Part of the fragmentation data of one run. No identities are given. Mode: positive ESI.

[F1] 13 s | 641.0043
333.114; 999
156.077; 800
334.117; 224
405.072; 148
178.057; 131
335.113; 126
110.072; 96
324.149; 64
344.102; 61
493.596; 60

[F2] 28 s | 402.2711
129.101; 999
228.168; 120
84.081; 114
303.201; 92
130.104; 80
256.166; 74
175.116; 48
402.271; 45
187.106; 44
183.148; 42

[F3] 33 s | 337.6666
110.071; 999
235.082; 232
323.147; 195
72.081; 157
181.108; 151
306.120; 151
209.104; 139
305.136; 132
252.109; 129
278.124; 102

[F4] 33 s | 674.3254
674.327; 999
394.220; 477
422.216; 420
493.251; 363
390.174; 269
110.071; 236
252.108; 157
224.115; 114
209.101; 111
323.144; 107

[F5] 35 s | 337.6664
110.072; 999
72.081; 235
235.081; 200
136.080; 198
323.145; 166
306.119; 158
181.107; 135
120.078; 120
165.077; 120
292.128; 119

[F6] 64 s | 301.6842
136.062; 999
137.063; 484
159.112; 122
175.119; 81
86.097; 50
196.146; 36
84.046; 35
129.066; 33
187.107; 30
119.036; 28

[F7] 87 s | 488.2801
488.282; 999
173.131; 236
129.102; 174
175.117; 171
158.091; 101
86.095; 89
183.077; 81
358.210; 70
201.120; 69
201.085; 68

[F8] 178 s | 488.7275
120.080; 999
255.144; 371
343.207; 284
458.237; 144
177.102; 124
121.084; 107
175.118; 103
272.171; 103
129.066; 77
158.092; 76

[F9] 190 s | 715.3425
713.380; 999
587.288; 684
416.214; 621
587.787; 521
129.102; 479
212.101; 345
715.346; 314
311.169; 265
530.265; 253
155.080; 222

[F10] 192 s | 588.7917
588.791; 999
417.236; 125
474.755; 125
344.109; 94
417.744; 84
129.102; 84
203.149; 78
114.056; 74
229.080; 71
169.097; 69

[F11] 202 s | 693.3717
216.097; 999
571.283; 656
441.174; 633
330.141; 536
684.367; 533
346.208; 498
458.199; 484
554.258; 433
129.065; 421
200.139; 418

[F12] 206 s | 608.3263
173.128; 999
129.101; 557
608.328; 536
157.097; 198
201.123; 169
175.118; 158
136.074; 153
120.080; 148
169.133; 139
186.121; 133

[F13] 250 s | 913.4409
445.192; 999
187.144; 749
544.261; 724
913.443; 619
215.138; 547
554.271; 525
516.266; 485
526.251; 318
330.130; 287
657.344; 285

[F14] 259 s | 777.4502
777.450; 999
401.181; 351
332.159; 279
261.122; 226
500.251; 215
419.193; 178
120.080; 114
288.133; 102
260.196; 101
402.185; 98

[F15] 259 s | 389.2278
120.080; 999
344.234; 226
110.071; 226
147.112; 222
159.112; 157
156.077; 130
130.084; 129
260.197; 129
129.101; 122
219.113; 112

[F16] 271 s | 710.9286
710.928; 999
129.102; 405
227.103; 302
186.122; 235
654.886; 199
604.850; 195
285.192; 167
605.356; 161
654.385; 158
86.097; 150

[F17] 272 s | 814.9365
722.877; 999
723.378; 930
486.292; 572
233.128; 464
723.882; 424
261.122; 400
157.133; 278
557.330; 244
487.294; 168
185.129; 163

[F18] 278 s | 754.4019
367.198; 999
298.176; 730
480.277; 646
227.138; 559
385.210; 498
129.100; 410
473.267; 375
235.115; 348
260.191; 314
136.076; 221

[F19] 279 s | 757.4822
757.482; 999
367.198; 331
298.178; 222
227.138; 194
480.282; 189
385.211; 161
260.196; 106
460.312; 85
254.153; 84
129.103; 68

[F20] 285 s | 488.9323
120.078; 999
229.095; 272
201.102; 247
153.100; 225
384.227; 164
147.111; 164
260.193; 161
225.163; 157
103.054; 117
184.070; 116

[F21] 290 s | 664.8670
622.022; 999
211.144; 118
256.126; 106
183.146; 104
357.173; 101
339.165; 96
341.216; 96
182.078; 87
623.022; 79
86.096; 70

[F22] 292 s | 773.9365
462.263; 999
463.266; 292
480.273; 279
337.249; 200
498.283; 142
464.264; 88
481.276; 88
338.252; 56
499.286; 46
319.239; 42

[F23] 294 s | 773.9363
462.262; 999
463.265; 303
480.273; 282
337.249; 205
498.283; 141
464.265; 87
481.276; 81
338.252; 58
499.286; 44
516.293; 44

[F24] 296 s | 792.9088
462.262; 999
337.248; 296
463.267; 291
538.275; 274
500.209; 242
480.271; 188
554.241; 143
518.221; 123
520.265; 115
498.285; 103

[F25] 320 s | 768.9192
464.278; 999
465.281; 322
502.225; 187
522.282; 120
466.275; 107
486.258; 104
504.268; 100
339.262; 79
503.223; 60
482.290; 54

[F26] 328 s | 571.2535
571.255; 999
475.334; 277
184.071; 124
457.322; 91
553.244; 77
476.341; 57
439.311; 38
458.321; 34
554.245; 25
185.075; 20

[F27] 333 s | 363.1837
363.183; 999
345.173; 300
122.977; 111
184.070; 101
219.139; 79
104.968; 73
125.000; 71
131.085; 62
185.127; 59
119.077; 53

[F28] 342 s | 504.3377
349.270; 999
350.273; 192
293.207; 126
179.142; 89
184.073; 49
156.076; 42
351.277; 28
349.207; 27
110.069; 25

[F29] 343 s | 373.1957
355.259; 999
356.263; 239
254.199; 182
213.161; 153
239.176; 152
199.146; 131
145.098; 118
245.149; 117
159.114; 116
227.177; 104

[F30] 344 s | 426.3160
355.259; 999
356.261; 273
373.271; 116
245.151; 100
145.096; 64
213.159; 61
199.144; 57
184.072; 52
254.200; 46
337.252; 43

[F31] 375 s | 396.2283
184.071; 999
124.997; 113
110.072; 106
86.097; 84
250.112; 79
324.152; 78
176.082; 63
149.011; 49
373.230; 48
313.277; 46

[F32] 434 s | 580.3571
184.071; 999
580.357; 103
185.076; 51
124.998; 24

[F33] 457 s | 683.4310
683.431; 999
184.073; 134
622.033; 46

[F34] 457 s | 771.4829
771.484; 999
184.072; 126

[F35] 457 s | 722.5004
184.072; 999
133.085; 361
291.231; 327
722.494; 283
247.203; 249
165.089; 176
89.056; 114
177.108; 107
705.480; 91
672.426; 79

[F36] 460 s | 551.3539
551.352; 999
184.072; 581
341.177; 92
367.316; 48
185.077; 27
365.231; 20

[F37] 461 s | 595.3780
595.379; 999
184.072; 352
341.175; 116
185.076; 62
334.987; 51
184.048; 48

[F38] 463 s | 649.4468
649.448; 999
184.072; 158
185.073; 10
285.242; 10
345.215; 9
208.108; 8
365.225; 8
647.401; 8
359.232; 7
351.237; 6

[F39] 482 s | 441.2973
441.297; 999
184.071; 94
367.200; 50

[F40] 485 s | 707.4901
707.490; 999
184.073; 68
247.206; 26
291.239; 17

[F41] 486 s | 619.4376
619.438; 999
540.004; 335
477.989; 137
558.015; 110
393.971; 76
475.991; 75
455.988; 49
413.977; 46
415.973; 43
331.952; 33

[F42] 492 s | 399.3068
399.307; 999
311.296; 121
231.078; 87
175.015; 61

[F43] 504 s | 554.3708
554.370; 999
184.071; 37
551.640; 33

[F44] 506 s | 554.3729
554.371; 999
389.248; 28
331.214; 27
184.075; 27
505.330; 26

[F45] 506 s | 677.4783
677.482; 999
184.073; 147
367.197; 15

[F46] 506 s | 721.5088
721.507; 999
184.072; 372
373.211; 150
282.280; 72
369.296; 54

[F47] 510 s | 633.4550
633.453; 999
184.076; 78

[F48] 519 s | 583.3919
583.392; 999
558.018; 47
184.074; 35
581.362; 23

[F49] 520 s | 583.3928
583.393; 999
184.072; 37
558.017; 33
447.292; 17
389.252; 16
233.175; 15

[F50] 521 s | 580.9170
175.132; 999
184.070; 805
117.091; 742
389.253; 631
447.301; 603

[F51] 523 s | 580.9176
579.345; 999

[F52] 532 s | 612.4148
612.414; 999
612.266; 25

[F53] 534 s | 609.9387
184.070; 999
447.292; 833
175.131; 758

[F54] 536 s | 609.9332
606.898; 999
606.398; 580
607.398; 471
389.248; 407

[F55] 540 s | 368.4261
368.426; 999
324.327; 293
325.332; 134

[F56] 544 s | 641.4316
641.436; 999
184.072; 61
639.407; 42
283.264; 37

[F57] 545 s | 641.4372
641.438; 999
639.417; 25
184.074; 21
389.254; 18

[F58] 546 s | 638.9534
505.344; 999
184.075; 579
389.246; 494

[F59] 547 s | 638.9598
184.069; 999
389.247; 500
447.299; 470
313.196; 430
117.092; 395

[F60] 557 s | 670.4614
670.455; 999
283.265; 48
667.406; 44
622.026; 41
311.297; 36
184.068; 34

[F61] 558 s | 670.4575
670.456; 999
447.297; 28
668.410; 26
117.091; 22
622.035; 18
667.395; 18
505.338; 15
563.367; 14

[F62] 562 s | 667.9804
622.030; 999
117.093; 515
283.268; 370
664.431; 348

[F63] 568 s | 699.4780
699.479; 999
184.077; 94

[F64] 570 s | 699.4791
699.477; 999
184.075; 53
311.293; 26

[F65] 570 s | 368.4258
368.425; 999
324.326; 218
325.328; 51

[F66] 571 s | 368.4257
368.424; 999
324.325; 187
325.337; 87

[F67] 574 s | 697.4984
184.056; 999
447.302; 959
697.498; 819
389.253; 809

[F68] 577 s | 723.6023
184.073; 999
723.604; 247
720.586; 89
185.076; 69
721.590; 30
125.000; 24

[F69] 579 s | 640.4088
640.410; 999
283.266; 69
87.045; 49
617.909; 44
155.020; 41
637.383; 40
184.071; 37

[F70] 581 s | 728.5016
728.499; 999
184.072; 151
505.335; 25

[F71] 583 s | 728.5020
728.500; 999
184.072; 81
389.247; 20
505.337; 17
679.452; 14

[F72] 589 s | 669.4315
669.433; 999
667.406; 95
184.073; 81
622.031; 62
646.429; 58
87.044; 40
646.935; 37

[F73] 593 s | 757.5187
757.519; 999
184.073; 578
755.450; 99
185.078; 30
186.122; 30
175.134; 29
313.206; 22
117.090; 22

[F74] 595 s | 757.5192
757.518; 999
184.073; 238
755.452; 32
563.374; 19
117.092; 16
505.325; 16
621.428; 12
389.252; 11
313.197; 10
679.444; 10

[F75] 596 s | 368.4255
368.426; 999
324.328; 208
325.329; 37

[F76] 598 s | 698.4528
698.452; 999
675.450; 60
675.951; 52
417.244; 20
87.045; 19
676.452; 18

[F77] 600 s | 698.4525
698.452; 999
417.247; 42
675.455; 41
675.956; 31
184.076; 30
200.123; 25
676.452; 23

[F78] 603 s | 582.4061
582.405; 999
579.350; 183
558.018; 83
184.075; 79
580.358; 54

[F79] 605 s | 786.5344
184.073; 999
786.540; 674
185.077; 56

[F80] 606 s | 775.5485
184.073; 999
447.293; 139
505.335; 124
389.249; 111
117.089; 102
175.134; 97
737.504; 71
185.076; 65
186.123; 65
563.379; 65

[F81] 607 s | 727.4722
727.470; 999
704.469; 59
184.072; 45
87.046; 33
704.971; 28
475.288; 24
649.417; 21
705.973; 19
99.084; 17
705.495; 17

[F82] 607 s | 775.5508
184.074; 999
117.090; 123
447.290; 117
679.470; 110
563.376; 95
389.252; 88
175.135; 85
505.338; 74
621.419; 72
185.074; 69

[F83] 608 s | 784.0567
184.073; 999
185.073; 39
621.422; 34
447.298; 23

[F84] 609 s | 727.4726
727.471; 999
184.074; 51
704.968; 43
704.473; 32
705.473; 23
649.428; 23
87.043; 21
725.600; 17
417.243; 13

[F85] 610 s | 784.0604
184.073; 999
185.076; 67
117.091; 34
505.341; 27
447.290; 24
175.134; 22
563.372; 22

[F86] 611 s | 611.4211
611.425; 999
184.073; 39

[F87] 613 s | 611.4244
611.423; 999
609.388; 26
184.075; 25

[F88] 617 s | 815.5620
815.562; 999
184.073; 833
185.078; 53
621.421; 31
813.679; 29
447.289; 24
679.452; 20
157.098; 19
331.208; 17

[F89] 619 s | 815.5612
815.562; 999
184.073; 478
813.687; 23
185.072; 20
337.107; 20
447.293; 19
505.339; 18
563.379; 17
389.251; 16
737.503; 15

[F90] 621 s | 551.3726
551.369; 999
282.277; 159

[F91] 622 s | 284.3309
284.330; 999
210.883; 138
228.891; 125
116.971; 85
233.900; 84
256.889; 68
238.882; 67
117.961; 57
246.904; 57
235.894; 50

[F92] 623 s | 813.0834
184.073; 999
185.076; 74
737.509; 33
673.518; 25
505.341; 22

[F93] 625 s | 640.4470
640.445; 999
638.452; 17
173.151; 16
283.261; 16

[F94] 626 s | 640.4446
640.445; 999
283.262; 19

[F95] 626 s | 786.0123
786.017; 999
184.073; 407
762.510; 40
763.012; 26
417.246; 23
533.333; 23
185.075; 22
765.506; 20
87.044; 19
763.519; 17

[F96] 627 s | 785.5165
785.514; 999
184.073; 300
763.010; 33
533.338; 24
762.507; 22
475.284; 21
185.077; 20
417.250; 19
763.508; 15
708.465; 15

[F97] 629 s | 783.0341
184.073; 999
763.511; 74
762.513; 68
185.072; 63
591.372; 60
763.012; 44
476.290; 34

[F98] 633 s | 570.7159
570.719; 999
184.079; 57

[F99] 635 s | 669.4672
669.466; 999
667.413; 128
311.294; 46
666.761; 21

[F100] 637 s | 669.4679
669.465; 999
667.400; 115
622.034; 18
646.428; 18
667.783; 14
115.112; 13
666.778; 13
290.244; 12

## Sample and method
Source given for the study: food metagenome
Mass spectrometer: maXis
Study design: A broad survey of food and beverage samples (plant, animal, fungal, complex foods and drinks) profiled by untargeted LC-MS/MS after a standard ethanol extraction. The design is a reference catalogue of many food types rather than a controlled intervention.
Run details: method: C18 reverse phase UHPLC, ESI positive, Bruker maXis impact HD; material: Mackerel_raw; extract: ethanol-water (19:1); setting: solid material, frozen
Study: GFOP - Food - Beverage - Data set 1
Keywords: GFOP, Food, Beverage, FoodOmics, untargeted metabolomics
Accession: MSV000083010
